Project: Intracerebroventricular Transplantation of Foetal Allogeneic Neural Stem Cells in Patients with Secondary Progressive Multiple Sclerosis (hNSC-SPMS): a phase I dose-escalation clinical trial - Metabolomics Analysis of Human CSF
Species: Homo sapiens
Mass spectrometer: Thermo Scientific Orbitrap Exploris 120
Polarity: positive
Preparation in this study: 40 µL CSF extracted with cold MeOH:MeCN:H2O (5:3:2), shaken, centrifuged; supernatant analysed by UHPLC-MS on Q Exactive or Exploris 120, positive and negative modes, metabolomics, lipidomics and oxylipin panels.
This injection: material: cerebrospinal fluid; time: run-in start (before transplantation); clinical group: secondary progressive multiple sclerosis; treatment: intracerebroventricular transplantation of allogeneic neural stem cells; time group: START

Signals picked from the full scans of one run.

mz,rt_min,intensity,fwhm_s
209.1172,2.07,6.5e4,2
715.1496,2.07,5.0e4,1
277.1410,2.07,4.9e4,5
111.9685,2.07,3.8e4,2
141.1023,2.07,3.6e4,4
206.5126,2.07,4.6e5,1
361.0362,2.07,3.9e5,1
387.2742,2.07,3.8e5,2
299.0618,2.07,2.9e5,2
258.2792,2.07,2.4e5,1
407.0417,2.07,1.7e5,1
340.0530,2.07,1.6e5,2
341.0510,2.07,1.5e5,2
235.1304,2.07,1.4e5,2
322.0778,2.07,1.3e5,2
370.9916,2.07,1.3e5,1
451.2306,2.07,1.1e5,1
761.5892,2.07,8.9e4,14
438.9792,2.07,8.2e4,1
281.0511,2.07,8.0e4,2
300.0609,2.07,7.2e4,1
195.1379,2.07,7.1e4,4
218.0207,2.07,6.4e4,1
564.9986,2.07,6.3e4,1
316.2846,2.07,6.2e4,2
301.0585,2.07,4.7e4,1
349.1985,2.07,4.4e4,6
251.2006,2.07,3.8e4,14
741.1959,2.07,3.5e5,11
521.1184,2.07,3.2e5,8
811.6694,2.07,1.8e5,12
496.3400,2.07,1.7e5,2
256.2999,2.07,1.2e5,1
744.1937,2.07,8.8e4,8
327.1415,2.07,8.2e4,1
523.1151,2.07,7.7e4,8
412.0181,2.07,6.6e4,1
460.9613,2.07,4.9e4,2
363.0332,2.07,4.9e4,1
503.1079,2.07,4.6e4,13
787.1827,2.07,4.2e4,8
337.2351,2.07,3.6e4,4
546.3558,2.07,3.6e4,1
633.1506,2.08,5.3e5,15
543.1004,2.08,3.4e5,7
785.1842,2.08,3.3e5,10
413.2663,2.08,3.1e5,7
83.0605,2.08,2.1e5,14
113.0711,2.08,2.1e5,1
199.1693,2.08,1.1e5,1
545.0969,2.08,8.3e4,6
181.1587,2.08,7.8e4,1
799.6694,2.08,6.6e4,12
805.2651,2.08,5.9e4,7
245.1089,2.08,8.9e4,1
267.0909,2.08,8.6e4,1
101.0712,2.08,4.5e4,3
291.1566,2.08,4.1e4,7
610.1846,2.08,3.9e4,10
309.0860,2.09,3.3e5,1
161.0812,2.09,1.9e5,2
392.2877,2.09,1.2e5,7
149.0233,2.09,9.5e4,2
385.1833,2.09,6.4e4,1
355.2775,2.09,4.9e4,10
925.2712,2.09,4.3e5,5
798.1628,2.09,2.1e5,8
398.3407,2.09,2.1e5,6
536.1656,2.09,1.3e5,6
786.1835,2.09,1.3e5,7
247.2268,2.09,5.0e4,2
265.1773,2.09,4.7e4,5
676.8647,2.09,3.9e4,5
136.0216,2.10,2.4e5,1
407.3460,2.10,1.8e5,6
270.3156,2.10,1.2e5,1
328.3210,2.10,9.7e4,1
163.0753,2.10,9.3e4,1
90.0085,2.10,9.0e4,2
384.3248,2.10,8.6e4,5
239.1279,2.10,7.9e4,1
155.1430,2.10,5.1e4,4
241.2162,2.10,4.9e4,4
279.1566,2.10,4.0e4,1
391.2844,2.10,4.0e5,6
634.1510,2.10,2.8e5,15
99.0139,2.10,1.8e5,1
435.2353,2.10,1.3e5,2
406.3379,2.10,1.2e5,6
374.3265,2.10,6.4e4,1
397.8344,2.10,6.1e4,7
343.2857,2.10,5.6e4,3
249.1460,2.10,5.4e4,4
505.3350,2.10,5.4e4,1
924.2706,2.11,4.8e5,6
926.2694,2.11,3.4e5,6
688.1619,2.11,1.8e5,3
155.1067,2.11,6.7e4,2
692.8349,2.11,6.4e4,11
152.0706,2.11,3.9e4,1
